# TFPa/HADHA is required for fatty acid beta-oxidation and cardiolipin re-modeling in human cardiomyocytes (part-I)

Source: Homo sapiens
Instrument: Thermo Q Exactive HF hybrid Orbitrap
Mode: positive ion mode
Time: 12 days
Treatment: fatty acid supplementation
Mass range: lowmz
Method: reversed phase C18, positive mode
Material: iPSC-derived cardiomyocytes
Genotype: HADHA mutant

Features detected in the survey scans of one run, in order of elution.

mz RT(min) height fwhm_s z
764.543 5.35 1.7e6 4 -
674.512 5.35 9.1e5 2 -
159.030 5.35 4.4e5 2 -
818.567 5.36 7.3e5 3 -
757.622 5.36 2.0e6 3 1
125.000 5.36 1.7e6 6 -
766.366 5.37 1.5e6 4 -
783.638 5.37 1.2e6 3 -
786.855 5.38 1.9e6 6 -
735.608 5.38 1.9e6 5 -
760.977 5.38 1.6e6 4 -
772.077 5.38 1.2e6 5 -
761.213 5.38 5.7e5 3 -
762.671 5.39 1.7e6 4 -
786.892 5.39 1.6e6 3 -
754.871 5.39 1.4e6 4 -
760.192 5.39 1.3e6 5 -
755.830 5.40 1.2e6 3 -
736.537 5.40 1.1e6 2 -
760.960 5.41 1.9e6 5 -
215.088 5.42 6.8e5 10 -
197.641 5.43 4.4e5 3 -
798.600 5.44 1.7e6 3 -
197.637 5.44 5.6e5 5 -
192.139 5.44 4.5e5 2 -
770.604 5.44 1.3e6 4 -
202.897 5.45 2.3e6 4 -
606.554 5.45 1.0e6 3 -
202.903 5.46 1.3e6 4 -
727.547 5.46 1.3e6 3 -
814.252 5.46 1.2e6 4 -
786.201 5.46 7.7e5 2 -
832.582 5.47 1.2e6 3 -
304.209 5.47 1.1e6 3 -
605.550 5.48 2.0e6 7 -
771.609 5.48 8.0e5 4 -
778.566 5.48 7.8e5 3 -
750.586 5.49 5.6e5 5 -
866.591 5.50 1.8e6 4 1
839.626 5.50 1.6e6 4 -
304.214 5.50 7.3e5 3 -
198.639 5.50 6.4e5 4 -
785.087 5.50 2.9e5 4 -
864.637 5.51 1.6e6 5 -
198.644 5.51 3.7e5 3 -
279.150 5.51 3.6e5 3 -
810.665 5.51 2.3e5 3 -
134.627 5.51 2.2e5 1 -
625.624 5.52 6.7e5 3 -
757.622 5.52 4.9e5 3 -
491.428 5.52 7.9e5 4 -
560.502 5.52 6.8e5 3 -
785.588 5.52 5.0e5 7 -
701.531 5.52 4.3e5 4 -
159.030 5.53 5.3e5 6 -
194.117 5.53 1.9e5 8 -
772.526 5.54 4.6e5 3 -
490.425 5.54 2.7e6 4 -
728.604 5.54 1.6e6 4 1
198.648 5.54 5.8e5 3 -
473.399 5.54 5.6e5 3 -
577.519 5.55 9.7e5 5 -
783.572 5.55 9.2e5 7 -
522.524 5.55 7.2e5 2 -
865.641 5.55 3.8e5 4 -
198.899 5.55 3.1e5 2 -
844.588 5.55 2.0e5 4 -
830.639 5.56 1.9e5 3 -
740.520 5.57 1.8e6 3 1
179.631 5.57 6.4e5 5 -
578.523 5.57 3.4e5 2 -
832.585 5.57 3.1e5 3 -
802.574 5.57 2.9e5 4 -
179.882 5.57 2.6e5 4 -
779.568 5.57 2.3e5 3 -
131.162 5.58 1.8e6 11 -
301.141 5.58 5.6e5 4 -
129.102 5.58 4.5e5 6 -
818.577 5.58 3.0e5 3 -
798.595 5.58 2.3e5 3 -
214.102 5.58 9.2e5 3 -
179.636 5.59 4.7e5 5 -
835.602 5.59 3.9e5 5 -
565.538 5.59 3.0e5 4 -
824.616 5.60 1.5e6 6 1
745.621 5.60 1.0e6 3 1
787.636 5.60 7.2e5 2 -
733.556 5.60 4.1e5 1 -
164.136 5.60 3.8e5 4 -
179.891 5.60 4.7e5 3 -
230.140 5.60 3.6e5 1 -
703.574 5.60 3.1e5 4 -
142.004 5.60 2.9e5 5 -
179.640 5.61 1.2e6 3 -
564.535 5.61 8.7e5 3 -
632.525 5.61 7.9e5 4 1
855.658 5.61 5.5e5 3 -
764.559 5.61 5.1e5 3 -
722.585 5.61 4.4e5 2 -
731.607 5.61 4.0e5 2 -
816.625 5.61 3.9e5 4 -
179.896 5.61 3.3e5 4 -
556.493 5.61 2.3e5 4 -
419.315 5.61 2.1e5 4 -
192.140 5.62 2.0e6 3 -
192.386 5.62 1.5e6 3 -
627.534 5.62 1.4e6 3 1
192.391 5.62 1.1e6 3 -
803.664 5.62 9.8e5 3 1
179.645 5.62 7.8e5 3 -
759.638 5.62 7.8e5 7 -
192.637 5.62 3.0e5 3 -
192.641 5.62 1.9e5 3 -
304.210 5.62 6.9e5 3 -
199.157 5.62 2.6e5 4 -
785.652 5.63 4.2e5 4 -
747.563 5.64 2.3e6 5 -
216.095 5.64 7.3e5 9 -
206.089 5.64 7.0e5 8 -
159.030 5.64 6.4e5 4 -
160.023 5.64 4.3e5 3 -
217.089 5.65 9.5e5 4 -
159.011 5.65 6.0e5 12 -
835.668 5.65 4.6e5 3 -
199.152 5.65 3.7e5 5 -
304.214 5.66 4.2e5 6 -
186.391 5.66 4.1e5 4 -
180.159 5.66 3.7e5 5 -
125.107 5.66 3.1e5 7 -
393.291 5.66 3.0e5 5 -
186.135 5.66 1.0e6 5 -
658.540 5.66 7.8e5 2 1
281.165 5.66 5.9e5 4 -
186.386 5.66 4.6e5 4 -
212.074 5.66 3.2e5 7 -
766.536 5.67 2.1e6 3 1
820.584 5.67 2.0e6 4 1
766.573 5.67 1.6e6 3 1
186.144 5.67 1.6e6 3 -
324.217 5.67 9.7e5 4 -
603.534 5.67 9.5e5 4 1
186.140 5.67 9.2e5 4 -
380.279 5.67 9.2e5 6 1
934.638 5.67 8.3e5 3 1
186.149 5.67 8.0e5 3 -
657.581 5.67 7.9e5 3 1
758.570 5.67 7.4e5 2 1
582.509 5.67 6.8e5 5 -
186.395 5.67 6.7e5 3 -
732.553 5.67 6.3e5 9 1
186.400 5.67 4.0e5 2 -
228.105 5.67 3.9e5 3 -
350.254 5.67 3.4e5 3 -
436.342 5.67 2.9e5 4 -
205.656 5.67 2.1e5 3 -
301.141 5.68 7.2e5 4 -
167.034 5.68 3.9e5 2 -
782.605 5.68 3.5e5 3 -
823.595 5.68 2.1e5 3 -
792.566 5.68 4.4e5 3 -
972.734 5.68 4.1e5 2 -
304.206 5.68 4.0e5 3 -
194.117 5.68 3.2e5 4 -
742.573 5.69 1.2e6 3 1
180.400 5.69 3.3e5 4 -
834.598 5.69 1.5e6 6 1
180.144 5.69 1.0e6 4 -
180.395 5.69 4.6e5 4 -
274.092 5.69 3.4e5 2 -
810.684 5.70 1.1e6 4 1
180.149 5.70 6.7e5 4 -
292.103 5.70 3.8e5 3 -
648.629 5.70 3.6e5 4 -
198.648 5.70 3.3e5 4 -
203.652 5.70 3.0e5 4 -
198.653 5.70 2.2e5 4 -
233.112 5.71 4.7e5 2 -
639.658 5.71 3.4e5 3 -
512.314 5.72 5.0e5 4 -
532.439 5.73 2.4e6 6 1
203.150 5.73 2.0e6 5 -
624.640 5.73 1.4e6 4 1
203.401 5.73 9.9e5 5 -
638.655 5.73 7.9e5 3 -
203.407 5.73 6.6e5 5 -
868.605 5.73 5.3e5 7 -
188.136 5.73 2.4e6 3 -
188.387 5.73 1.3e6 3 -
540.534 5.73 1.3e6 4 1
203.156 5.73 1.2e6 5 -
515.413 5.73 7.8e5 4 -
188.392 5.73 7.8e5 3 -
869.609 5.73 4.9e5 4 -
188.638 5.73 2.6e5 2 -
186.648 5.74 2.7e6 5 -
186.653 5.74 1.9e6 5 -
188.142 5.74 1.6e6 3 -
186.899 5.74 1.2e6 4 -
782.568 5.74 9.7e5 5 -
186.904 5.74 9.2e5 4 -
611.539 5.74 6.6e5 3 -
772.574 5.74 6.4e5 2 -
187.150 5.74 2.7e5 4 -
214.100 5.75 6.7e5 3 -
198.191 5.75 2.4e5 4 -
187.154 5.75 2.0e5 4 -
774.540 5.76 2.6e6 5 1
131.162 5.78 2.2e6 14 -
768.588 5.78 1.9e6 6 1
800.616 5.78 1.6e6 6 1
835.668 5.78 1.0e6 3 1
214.080 5.78 7.9e5 5 -
350.254 5.78 2.6e5 4 -
478.389 5.79 1.1e6 13 -
200.074 5.79 4.1e5 9 -
838.704 5.79 3.8e5 3 -
703.575 5.79 3.3e5 3 -
195.157 5.79 2.8e5 9 -
846.637 5.80 7.0e5 3 1
171.149 5.80 7.0e5 298 -
135.084 5.80 5.8e5 7 -
194.640 5.80 5.3e5 3 -
492.405 5.80 4.3e5 7 -
758.569 5.80 4.3e5 10 -
209.660 5.80 3.8e5 3 -
209.905 5.80 3.6e5 3 -
194.646 5.80 3.5e5 3 -
194.891 5.80 2.9e5 2 -
658.541 5.80 2.7e5 5 -
209.911 5.80 2.3e5 3 -
784.622 5.80 2.3e5 2 -
799.631 5.80 5.2e5 3 -
732.590 5.80 5.0e5 5 -
367.267 5.80 5.0e5 10 -
864.573 5.80 4.5e5 5 1
187.057 5.80 3.2e5 6 -
130.161 5.80 3.0e5 39 -
381.283 5.80 2.8e5 12 -
236.167 5.81 7.0e5 11 -
194.118 5.81 3.4e5 8 -
393.291 5.81 2.5e5 4 -
447.347 5.82 2.4e5 4 -
158.154 5.82 2.2e5 2 -
121.028 5.82 2.1e5 6 -
677.531 5.83 1.4e6 4 1
818.603 5.83 5.8e5 3 1
634.540 5.83 4.5e5 4 -
846.598 5.83 2.5e5 3 -
265.143 5.83 2.0e5 8 -
199.152 5.83 1.9e5 3 -
708.513 5.83 2.2e6 3 1
540.535 5.83 1.8e6 4 -
639.640 5.83 1.1e6 3 1
736.543 5.83 1.1e6 3 1
756.582 5.83 9.9e5 4 1
596.572 5.83 9.0e5 4 1
1126.044 5.83 8.7e5 2 1
707.491 5.83 6.7e5 3 -
847.689 5.83 5.5e5 5 1
811.669 5.83 5.2e5 6 -
653.655 5.83 4.7e5 3 1
479.392 5.83 4.2e5 7 -
792.603 5.83 3.5e5 3 -
698.509 5.83 3.0e5 2 -
242.121 5.83 2.9e5 2 -
808.622 5.83 2.7e5 5 -
722.528 5.83 2.6e5 3 -
165.860 5.83 2.5e5 3 -
138.131 5.83 2.1e5 3 -
258.098 5.83 2.1e5 16 -
338.233 5.83 1.9e5 6 -
301.141 5.84 1.1e6 7 1
214.077 5.84 1.0e6 22 -
685.436 5.84 8.3e5 3 1
413.266 5.84 2.8e5 4 -
279.141 5.84 2.5e5 3 -
152.047 5.84 2.3e5 3 -
324.217 5.85 1.2e6 8 1
187.062 5.85 5.4e5 9 -
233.112 5.85 4.5e5 4 -
541.538 5.85 9.1e5 4 1
352.248 5.85 3.2e5 8 -
188.055 5.85 2.9e5 4 -
170.096 5.85 2.6e5 4 -
562.518 5.85 2.3e5 2 -
886.629 5.85 2.1e5 3 -
590.490 5.85 1.9e5 3 -
214.102 5.86 8.5e5 5 -
142.004 5.86 1.9e5 9 -
816.550 5.87 7.4e5 3 1
216.095 5.87 6.7e5 8 -
940.676 5.87 3.4e5 2 -
436.342 5.87 3.1e5 5 -
860.614 5.87 2.7e6 3 1
550.629 5.87 2.0e6 5 -
724.525 5.87 1.9e6 4 1
608.525 5.87 6.3e5 4 1
758.606 5.87 4.4e5 3 -
792.552 5.87 4.0e5 4 1
561.524 5.87 2.7e5 3 -
198.639 5.87 2.3e5 3 -
914.663 5.88 6.3e5 5 1
132.138 5.88 6.1e5 17 -
209.654 5.89 1.9e6 4 -
781.590 5.89 1.6e6 5 1
209.661 5.89 1.2e6 4 2
209.905 5.89 1.1e6 4 -
732.553 5.89 9.0e5 4 1
551.632 5.89 8.5e5 3 -
848.653 5.89 8.4e5 5 1
209.911 5.89 6.7e5 4 -
191.070 5.89 6.6e5 12 -
582.509 5.89 6.0e5 3 -
175.633 5.89 5.8e5 4 -
189.906 5.89 5.5e5 4 -
867.656 5.89 4.8e5 3 -
175.637 5.89 4.2e5 3 -
826.632 5.89 4.2e5 3 -
821.587 5.89 4.2e5 3 -
203.151 5.89 3.8e5 4 -
583.513 5.89 3.7e5 3 -
203.156 5.89 2.7e5 3 -
882.670 5.89 2.5e5 3 -
175.884 5.89 2.2e5 3 -
203.402 5.89 2.2e5 3 -
210.156 5.89 2.1e5 3 -
787.660 5.90 2.2e6 4 -
188.392 5.90 4.4e5 4 -
740.559 5.90 3.9e5 5 -
190.157 5.90 2.5e5 3 -
300.145 5.92 4.4e5 16 -
189.911 5.92 3.7e5 4 -
774.540 5.92 2.5e6 6 1
188.136 5.92 1.7e6 3 -
188.142 5.92 9.3e5 4 -
634.540 5.92 8.3e5 4 1
188.387 5.92 7.0e5 4 -
611.539 5.92 5.2e5 3 -
868.605 5.92 3.7e5 5 -
658.539 5.92 3.6e5 1 -
484.282 5.92 3.3e5 3 -
767.577 5.93 4.4e5 3 -
730.565 5.95 2.1e6 5 1
190.652 5.95 2.0e6 5 2
190.897 5.95 1.4e6 5 -
190.903 5.95 9.4e5 5 -
215.088 5.95 5.6e5 4 -
737.524 5.95 3.1e5 3 -
820.621 5.96 5.1e5 4 -
750.543 5.96 4.8e5 4 -
807.638 5.96 3.5e5 3 -
788.981 5.96 2.9e5 3 -
214.080 5.97 7.5e5 4 -
800.556 5.97 6.8e5 4 1
242.121 5.97 3.2e5 2 -
785.084 5.97 2.8e5 2 -
774.093 5.97 6.9e5 3 -
804.590 5.99 2.3e6 4 1
890.664 5.99 1.7e6 3 1
798.092 5.99 4.5e5 3 -
202.914 5.99 3.6e5 5 -
840.572 5.99 3.4e5 5 -
833.650 5.99 1.4e6 4 1
787.101 5.99 7.0e5 3 -
202.919 5.99 2.2e5 4 -
125.000 6.00 3.3e5 4 -
710.573 6.00 2.7e5 3 -
826.571 6.01 4.8e5 4 1
214.102 6.02 9.4e5 3 -
219.047 6.02 6.9e5 4 -
214.032 6.02 2.4e5 3 -
788.215 6.02 3.6e5 4 -
832.652 6.02 3.4e5 5 -
197.401 6.03 2.6e6 6 -
800.108 6.03 1.6e6 3 2
197.407 6.03 1.6e6 6 -
818.594 6.03 1.2e6 4 1
811.100 6.03 8.0e5 3 -
782.564 6.03 7.2e5 5 -
762.230 6.03 4.7e5 6 -
781.595 6.03 4.2e5 3 -
816.396 6.03 3.9e5 5 -
734.603 6.03 3.0e5 5 1
184.073 6.04 1.1e6 13 -
794.742 6.04 6.9e5 4 1
304.210 6.04 6.2e5 5 -
816.372 6.04 5.8e5 3 -
762.252 6.04 5.4e5 3 -
158.023 6.04 2.0e5 3 -
826.631 6.06 7.2e5 4 1
638.655 6.06 2.0e5 3 -
836.614 6.08 2.0e6 8 -
822.599 6.08 2.0e6 4 1
551.551 6.08 1.6e6 3 1
199.143 6.08 1.6e6 3 -
766.574 6.08 1.5e6 4 1
199.148 6.08 1.0e6 3 -
203.654 6.08 1.0e6 3 -
199.393 6.08 7.5e5 3 -
558.510 6.08 7.5e5 3 1
